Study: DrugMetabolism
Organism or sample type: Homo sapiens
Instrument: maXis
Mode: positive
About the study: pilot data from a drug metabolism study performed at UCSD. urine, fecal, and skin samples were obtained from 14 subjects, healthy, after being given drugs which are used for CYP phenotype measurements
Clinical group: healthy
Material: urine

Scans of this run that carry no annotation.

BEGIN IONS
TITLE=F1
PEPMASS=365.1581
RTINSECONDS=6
287.9324 100
354.8860 93
260.8817 89
339.7276 86
251.9075 82
332.3885 79
314.9229 61
262.9207 57
END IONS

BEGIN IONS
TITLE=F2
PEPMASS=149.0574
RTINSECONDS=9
105.0271 100
89.0531 55
END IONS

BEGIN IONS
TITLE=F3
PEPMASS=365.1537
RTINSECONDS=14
210.8943 100
331.1922 100
294.0088 87
316.9199 71
237.9029 68
250.9338 68
332.0157 61
283.0415 55
164.9155 52
END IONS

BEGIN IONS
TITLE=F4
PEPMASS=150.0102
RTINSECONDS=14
131.9960 100
150.0124 80
105.0282 66
97.9851 35
137.0090 34
80.9766 31
END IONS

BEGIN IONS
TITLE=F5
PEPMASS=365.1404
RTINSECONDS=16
365.1362 100
277.9001 5
349.8839 5
340.8382 5
285.8754 4
300.8807 4
164.9269 4
319.0023 4
END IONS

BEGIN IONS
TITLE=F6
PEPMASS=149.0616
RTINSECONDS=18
105.0271 100
132.0009 98
109.0260 61
131.0125 61
89.0521 41
END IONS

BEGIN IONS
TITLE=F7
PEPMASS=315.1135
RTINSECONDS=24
149.0561 100
105.0263 22
150.0575 13
292.8893 5
196.9588 4
END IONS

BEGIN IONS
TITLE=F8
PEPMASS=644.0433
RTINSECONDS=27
641.0063 100
623.6650 84
448.8452 80
515.8280 70
580.8409 70
381.0342 61
582.9584 52
337.0989 50
500.8175 50
520.9233 50
584.0086 50
478.9106 45
538.8243 45
402.8372 41
460.8464 41
480.6999 41
597.0908 41
315.1239 36
399.0839 36
516.7716 36
525.0480 36
END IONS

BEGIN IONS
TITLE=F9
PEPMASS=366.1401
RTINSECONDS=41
366.1372 100
323.8532 45
360.8030 27
154.9207 26
137.1267 24
298.9812 22
250.0325 21
157.1136 17
251.0206 15
END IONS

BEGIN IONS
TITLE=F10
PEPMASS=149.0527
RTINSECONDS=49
149.0558 100
131.9998 11
105.0212 11
106.9578 6
130.0339 6
102.9593 4
END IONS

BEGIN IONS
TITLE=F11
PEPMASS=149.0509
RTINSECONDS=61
142.9836 100
130.0031 97
106.0286 89
78.9890 72
106.9568 58
END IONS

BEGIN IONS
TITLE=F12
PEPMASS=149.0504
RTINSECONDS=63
131.9995 100
122.0142 63
106.0226 60
131.0041 46
END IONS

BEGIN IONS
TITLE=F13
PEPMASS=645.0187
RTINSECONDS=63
499.4221 100
524.3235 93
418.9500 72
341.0935 69
486.7971 62
558.8327 62
480.7748 59
570.4570 59
455.8013 55
478.9131 55
END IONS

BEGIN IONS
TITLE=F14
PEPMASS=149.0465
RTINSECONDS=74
105.0305 100
84.9563 37
END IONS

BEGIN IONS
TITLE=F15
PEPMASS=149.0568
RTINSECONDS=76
149.0558 100
105.0239 17
146.0051 13
132.0015 11
END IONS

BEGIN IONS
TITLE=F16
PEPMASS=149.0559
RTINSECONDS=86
149.0575 100
105.0268 18
146.0473 12
132.0023 10
130.9353 5
END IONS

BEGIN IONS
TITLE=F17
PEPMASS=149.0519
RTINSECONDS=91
105.0287 100
96.9904 26
END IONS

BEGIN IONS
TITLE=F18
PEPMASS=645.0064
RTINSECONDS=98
645.0055 100
505.8773 28
149.0701 26
510.7471 25
553.7794 22
518.8656 20
528.8604 19
529.0711 18
563.7941 18
385.9947 17
457.3230 17
499.3402 15
337.1103 14
585.0851 14
522.0470 13
END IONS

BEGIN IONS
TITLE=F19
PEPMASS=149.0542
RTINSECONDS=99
149.0557 100
105.0280 24
104.9248 6
132.0015 6
98.9984 5
END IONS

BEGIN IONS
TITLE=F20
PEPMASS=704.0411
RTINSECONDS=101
644.0063 100
645.0311 19
337.1126 9
646.0185 6
443.3008 5
590.7339 5
564.9796 4
366.1368 4
597.9175 4
484.8579 4
549.8009 4
644.0831 4
512.6681 3
684.7870 3
546.7391 3
573.6968 3
335.1717 3
380.8368 3
566.7469 3
622.0344 3
END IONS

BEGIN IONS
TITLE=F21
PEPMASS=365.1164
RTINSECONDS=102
242.9983 100
243.8761 93
254.8276 93
220.8756 83
243.0905 67
163.0723 57
END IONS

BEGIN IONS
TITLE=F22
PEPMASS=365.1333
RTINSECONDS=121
365.1357 100
243.0931 9
142.9095 6
343.9845 4
END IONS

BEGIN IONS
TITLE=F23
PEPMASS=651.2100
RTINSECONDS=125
337.1020 100
338.1042 33
339.1158 10
105.0321 8
321.1108 7
488.8073 6
590.8267 6
360.9094 6
514.9777 5
525.3201 5
430.7961 5
423.7788 5
427.9134 4
509.9409 4
337.2293 4
587.8245 4
489.2236 4
304.8495 4
338.0672 4
453.0174 4
510.8177 4
END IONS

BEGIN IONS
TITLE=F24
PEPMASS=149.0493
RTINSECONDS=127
105.0248 100
133.9630 64
145.0100 52
END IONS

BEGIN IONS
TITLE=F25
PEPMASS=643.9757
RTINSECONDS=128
419.9549 100
178.9982 97
374.9005 82
454.8313 82
581.9680 82
157.0479 76
484.8461 71
511.3434 71
500.7758 65
233.0798 59
349.0121 56
396.8292 50
465.8194 50
END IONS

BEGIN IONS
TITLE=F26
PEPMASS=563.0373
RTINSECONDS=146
293.0109 100
295.0148 26
294.0097 15
311.0303 11
251.1201 10
412.9482 8
344.9990 8
473.9803 8
455.0134 7
432.9443 7
496.9709 6
293.0476 6
376.9187 6
460.9810 5
163.0139 5
294.9778 5
326.9799 5
480.9846 5
484.4550 5
417.4459 5
343.9836 5
307.0421 4
363.0137 4
466.9778 4
267.9309 4
272.0245 4
337.1048 4
541.0332 4
END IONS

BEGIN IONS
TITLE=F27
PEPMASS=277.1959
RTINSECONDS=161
277.1980 100
201.1150 12
252.8980 9
260.1931 9
168.0936 8
251.0769 8
237.0241 7
201.0325 6
254.9534 6
275.2298 6
202.1144 5
172.0331 5
255.9282 5
200.1013 5
198.9294 4
234.9523 4
END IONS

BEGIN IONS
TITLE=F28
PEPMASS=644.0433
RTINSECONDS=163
528.0738 100
486.8849 94
376.8152 91
378.0756 86
517.9754 86
272.0792 83
641.5209 80
498.8726 69
514.8287 69
375.9106 66
494.8592 66
373.1929 63
480.0378 63
493.9200 63
315.1156 51
461.9999 51
641.0138 51
642.2643 51
372.8616 49
535.0045 49
561.9333 46
604.8679 46
END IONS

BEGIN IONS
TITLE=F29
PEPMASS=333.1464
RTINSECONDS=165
333.1472 100
331.1317 50
182.0616 37
149.0546 30
150.0883 16
152.0858 12
151.0963 12
300.1699 11
120.0767 10
153.0936 5
166.0293 4
191.0674 4
322.8461 3
77.0302 3
258.1401 3
284.1286 3
122.0911 3
106.0310 3
138.0747 3
313.1172 3
88.0362 3
137.0624 3
299.1655 3
231.1363 3
257.0207 3
330.4028 3
274.9480 2
150.0645 2
END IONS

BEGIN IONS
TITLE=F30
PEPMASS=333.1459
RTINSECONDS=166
333.1463 100
331.1285 60
182.0598 35
152.0841 20
149.0570 19
150.0855 9
300.1617 9
285.1368 6
301.1769 5
299.1515 5
284.1276 5
120.0758 5
316.1166 5
287.0787 4
105.0328 4
298.1466 4
136.0712 4
207.9374 4
272.1398 4
259.1248 3
137.0620 3
150.0609 3
166.0409 3
151.0507 3
248.9475 3
268.9527 3
168.1014 3
312.0216 3
END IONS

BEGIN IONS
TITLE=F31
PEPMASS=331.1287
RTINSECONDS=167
331.1305 100
149.0562 51
316.1107 8
150.0639 7
182.0575 7
150.0888 5
271.9893 4
217.0250 4
283.1325 4
230.9470 4
165.0319 4
183.0478 3
242.9794 3
210.8542 3
229.0674 3
298.1436 3
314.0906 3
258.1305 3
269.2599 3
105.0273 2
107.0642 2
272.1407 2
273.1559 2
284.1341 2
188.9991 2
215.0208 2
270.9071 2
289.1074 2
END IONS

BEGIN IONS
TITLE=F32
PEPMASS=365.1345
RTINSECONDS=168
365.1351 100
240.9115 11
307.0876 9
276.8393 7
231.0863 7
268.0409 7
270.0414 7
271.9939 6
212.8484 6
320.3585 5
309.1633 5
317.0498 5
80.9423 4
264.9098 4
END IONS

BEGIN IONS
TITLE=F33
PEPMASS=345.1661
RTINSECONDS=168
345.1617 100
163.0763 12
165.0741 9
271.1341 8
283.0730 8
164.0800 7
305.1045 7
330.0522 7
260.0981 7
302.8570 6
240.9778 6
313.1484 5
343.1556 5
302.1346 5
301.1693 5
316.1048 5
255.0202 4
330.1184 4
283.8450 4
317.1740 4
END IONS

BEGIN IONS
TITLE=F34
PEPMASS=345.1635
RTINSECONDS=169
345.1644 100
163.0720 23
293.8001 5
271.1264 5
283.0938 5
310.9427 5
164.0829 5
151.0926 4
220.9306 4
238.9484 4
209.9234 4
177.0880 4
185.0107 4
282.1068 4
343.1808 4
261.1949 3
280.9428 3
331.1422 3
279.2193 3
287.0231 3
315.1116 3
317.1687 3
298.0938 2
298.1160 2
END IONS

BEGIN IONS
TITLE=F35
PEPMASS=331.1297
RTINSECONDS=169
331.1316 100
149.0562 41
259.1353 5
300.1702 4
150.0575 4
257.9923 4
329.1534 4
215.9011 3
276.9727 3
253.1423 3
266.9529 3
301.0928 3
223.1209 3
163.0021 3
284.9141 3
118.9941 3
272.1385 3
329.1842 3
80.9416 3
289.1210 3
284.1294 3
149.0805 2
271.1449 2
258.1318 2
298.1431 2
316.1038 2
299.9252 2
148.9617 2
END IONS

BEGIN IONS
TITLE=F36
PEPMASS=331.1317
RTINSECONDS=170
331.1288 100
149.0560 32
283.1253 4
230.1352 4
298.1547 3
243.9465 2
316.1267 2
288.9241 2
89.0543 2
247.0459 2
254.8919 2
316.0942 2
314.0740 2
317.0734 1
200.1492 1
244.9723 1
105.0253 1
301.0828 1
316.0513 1
272.1490 1
329.0716 1
209.1183 1
211.8968 1
255.0999 1
275.2088 1
286.0845 1
299.1510 1
317.1095 1
END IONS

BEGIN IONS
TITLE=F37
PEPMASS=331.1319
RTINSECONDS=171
331.1284 100
149.0557 38
316.1031 5
180.0457 3
267.0984 3
278.0755 3
298.1579 3
315.1089 2
258.1261 2
270.9395 2
278.9918 2
284.1154 2
133.0840 2
269.9999 2
181.0485 2
328.9995 2
236.8730 2
288.1414 2
314.9696 2
257.9507 2
307.9341 2
329.1100 2
272.1478 2
273.1232 2
133.0401 2
262.9294 2
113.9514 1
235.9515 1
END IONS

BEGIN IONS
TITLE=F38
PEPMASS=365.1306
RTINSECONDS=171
168.0988 100
214.0502 65
152.0886 51
167.0922 51
184.0930 49
150.0917 41
294.0219 41
262.9481 38
306.9625 33
337.9576 32
185.0935 31
120.0804 30
331.2179 30
169.1014 29
215.0548 29
307.1182 29
363.1031 29
150.9256 27
303.9927 27
358.1760 26
149.0574 25
355.0114 22
200.0721 21
322.9618 21
226.8866 20
259.9489 20
279.8759 19
END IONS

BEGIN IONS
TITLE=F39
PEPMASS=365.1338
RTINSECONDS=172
365.1335 100
214.0488 20
152.0864 14
168.1010 12
150.0876 10
166.0669 6
201.0236 5
123.0752 3
153.0852 3
300.8897 3
151.0910 3
296.9030 3
116.0797 3
182.0426 3
274.0341 3
165.1122 3
306.0959 3
184.0904 3
195.1231 3
199.0369 3
282.8895 3
243.8980 3
363.1026 3
293.9257 2
321.9486 2
168.0567 2
266.8798 2
302.9472 2
END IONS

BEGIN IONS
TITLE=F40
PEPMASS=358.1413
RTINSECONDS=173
358.1407 100
285.1415 26
300.1643 21
299.1573 15
152.0863 6
301.1695 4
257.1444 3
284.1362 3
286.1458 3
165.0963 2
255.1293 2
149.0790 2
241.1155 2
331.1393 2
283.1350 2
282.1505 1
269.1375 1
121.0854 1
316.9989 1
288.9233 1
151.0822 1
345.3298 1
214.1263 1
164.9104 1
330.1276 1
338.9924 1
270.1136 1
312.9994 1
END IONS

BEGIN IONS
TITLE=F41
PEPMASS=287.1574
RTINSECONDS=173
287.1562 100
272.1368 27
257.1087 8
171.0302 8
247.0609 5
252.9080 5
END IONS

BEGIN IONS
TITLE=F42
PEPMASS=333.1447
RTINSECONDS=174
333.1452 100
182.0609 31
152.0868 14
150.0871 10
300.1663 8
151.0941 5
149.0561 5
183.0649 4
168.1002 4
184.0593 4
120.0750 3
331.1304 3
301.1667 3
166.0296 2
136.0709 1
151.0528 1
END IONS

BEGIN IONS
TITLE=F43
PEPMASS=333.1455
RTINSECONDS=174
333.1453 100
182.0608 23
152.0851 11
150.0874 9
300.1636 7
151.0943 4
183.0622 3
168.0968 3
120.0748 2
149.0567 2
299.1578 2
136.0716 2
331.1285 2
285.1395 1
166.0320 1
301.1649 1
END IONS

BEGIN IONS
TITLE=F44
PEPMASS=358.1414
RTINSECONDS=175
358.1408 100
300.1642 16
285.1424 4
299.1562 4
301.1670 4
152.0849 3
163.0696 2
286.1442 2
356.1208 1
165.0932 1
151.0585 1
149.0821 1
332.1271 1
331.1298 1
284.1164 1
180.0758 1
254.0470 1
309.0759 1
END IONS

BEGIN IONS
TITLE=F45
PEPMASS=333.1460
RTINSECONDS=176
333.1455 100
182.0608 20
150.0882 10
152.0869 8
149.0551 6
331.1260 6
300.1629 4
151.0945 4
183.0646 3
168.0992 3
120.0757 2
136.0723 2
150.0610 1
331.2122 1
301.1715 1
137.0646 1
153.0876 1
184.0614 1
166.0264 1
153.1203 1
285.1426 1
137.0776 1
END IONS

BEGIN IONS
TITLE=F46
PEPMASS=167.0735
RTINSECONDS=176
151.0956 100
136.0724 65
140.0322 13
152.0992 12
84.9523 12
121.0815 10
137.0761 9
162.0107 9
102.9644 8
125.9822 6
150.0931 6
143.9956 5
120.9424 4
END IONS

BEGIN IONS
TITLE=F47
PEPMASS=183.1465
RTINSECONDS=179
156.1351 100
183.1477 71
161.0915 15
90.9395 6
141.9515 6
148.9726 5
143.0859 5
179.1073 4
181.0807 3
END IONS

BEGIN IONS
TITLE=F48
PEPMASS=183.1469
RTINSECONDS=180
156.1357 100
183.1464 64
141.9550 18
161.0968 15
159.9655 13
150.0742 7
151.9453 6
85.0585 6
90.9404 5
127.0468 5
178.0013 5
148.9748 4
156.1100 4
166.9212 4
END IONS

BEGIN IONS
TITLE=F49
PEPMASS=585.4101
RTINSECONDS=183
275.2200 100
276.2213 23
585.4137 11
380.0172 9
466.3396 9
245.0107 8
414.7624 8
578.4713 7
447.8870 7
273.8943 7
510.5736 7
256.8769 6
286.9454 6
444.5160 6
215.1355 6
560.7700 6
396.8499 5
432.1931 5
362.7325 5
409.0372 5
583.3769 5
198.1002 5
391.0411 4
END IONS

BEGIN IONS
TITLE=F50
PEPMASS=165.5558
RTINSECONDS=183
143.9947 100
148.0714 91
149.0104 74
103.0237 72
118.0285 62
123.1449 60
162.0043 58
126.0592 49
151.0921 49
125.0336 47
84.9520 45
153.0338 43
125.9801 40
155.0424 38
END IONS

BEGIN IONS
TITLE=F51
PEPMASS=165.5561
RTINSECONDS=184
148.0713 100
84.9531 54
125.0527 51
125.9840 47
126.0593 38
157.0425 32
128.0383 30
124.0519 28
156.9612 28
124.0784 24
138.0659 22
147.0620 22
158.0399 22
152.0201 20
109.0500 15
150.9297 15
163.0261 14
END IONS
